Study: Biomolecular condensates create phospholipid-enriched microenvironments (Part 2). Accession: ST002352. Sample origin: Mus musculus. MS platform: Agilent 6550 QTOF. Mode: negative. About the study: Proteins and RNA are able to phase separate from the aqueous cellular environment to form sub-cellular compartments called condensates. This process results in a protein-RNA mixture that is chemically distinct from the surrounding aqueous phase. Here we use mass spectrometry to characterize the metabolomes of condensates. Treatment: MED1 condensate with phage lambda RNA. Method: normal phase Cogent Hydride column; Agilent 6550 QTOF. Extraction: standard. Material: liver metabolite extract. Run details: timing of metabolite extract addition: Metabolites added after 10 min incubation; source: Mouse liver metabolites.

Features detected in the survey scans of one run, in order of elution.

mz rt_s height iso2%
425.912 1435 1.7e4 -
527.890 1436 2.2e4 -
242.963 1436 1.1e4 -
422.919 1438 1.4e4 -
980.016 1439 9.0e3 -
450.908 1440 1.6e4 -
104.021 1440 9.6e3 -
344.939 1441 2.4e4 -
317.945 1441 2.2e4 -
330.960 1442 2.9e4 -
329.964 1442 1.4e4 -
345.939 1443 2.5e4 -
1034.991 1443 1.6e4 -
347.936 1443 8.3e3 -
242.963 1444 1.1e4 -
299.992 1444 9.0e3 -
404.909 1444 8.6e3 -
345.999 1447 3.9e4 -
360.951 1448 2.3e4 -
134.993 1448 1.0e4 -
346.935 1449 3.4e4 -
270.993 1449 1.3e4 -
344.940 1450 2.3e4 -
359.955 1451 1.6e4 -
162.983 1451 1.2e4 -
343.004 1452 1.5e4 -
167.019 1455 1.5e4 -
300.977 1458 1.6e4 -
119.035 1458 1.4e4 -
120.977 1460 1.3e4 -
137.992 1461 2.0e4 -
136.992 1465 1.8e4 -
244.984 1465 1.6e4 -
68.996 1467 1.7e4 -
289.282 1489 2.5e4 -
294.092 1496 3.2e4 -
289.274 1496 2.5e4 -
262.069 1503 3.3e4 -
289.270 1511 2.5e4 -
256.978 1523 1.5e4 -
289.281 1528 2.1e4 -
256.978 1540 1.5e4 -
123.012 1543 1.4e4 -
300.986 1545 1.4e4 -
226.991 1545 1.3e4 -
120.977 1549 1.4e4 -
270.994 1549 1.4e4 -
167.019 1554 1.9e4 -
312.968 1555 1.2e4 -
152.007 1556 2.1e4 -
311.969 1561 9.5e3 -
178.004 1565 2.3e4 -
164.985 1566 4.7e4 -
163.988 1567 2.5e4 -
325.985 1567 9.7e3 -
166.982 1568 9.6e3 -
253.999 1569 1.1e4 -
209.992 1570 1.0e4 -
179.000 1571 4.5e4 -
215.068 1571 7.1e3 -
165.984 1571 6.1e3 -
208.992 1572 3.1e4 -
252.999 1572 2.9e4 -
207.995 1572 2.1e4 -
357.029 1572 9.0e3 -
335.047 1573 3.1e4 -
341.010 1573 1.8e4 -
225.004 1573 9.5e3 -
269.010 1573 7.9e3 -
299.003 1573 7.0e3 -
254.994 1574 1.2e4 -
210.988 1574 1.2e4 -
142.995 1574 5.9e3 -
268.015 1575 9.7e3 -
177.010 1575 8.5e3 -
298.006 1575 6.6e3 -
117.020 1575 5.9e3 -
252.003 1576 2.7e4 -
627.137 1576 2.0e4 -
295.012 1576 1.7e4 -
649.119 1576 8.6e3 -
224.008 1576 7.7e3 -
277.999 1576 7.2e3 -
405.095 1576 6.4e3 -
365.018 1576 5.9e3 -
336.023 1576 5.7e3 -
919.229 1576 5.5e3 -
243.990 1576 4.2e3 -
307.104 1576 3.9e3 -
605.156 1577 3.2e4 -
354.032 1577 2.4e4 -
355.028 1577 1.9e4 -
339.019 1577 1.5e4 -
353.035 1577 1.5e4 -
322.005 1577 9.6e3 -
182.965 1577 9.6e3 -
206.999 1577 8.4e3 -
323.003 1577 7.9e3 -
312.022 1577 7.3e3 -
366.013 1577 6.6e3 -
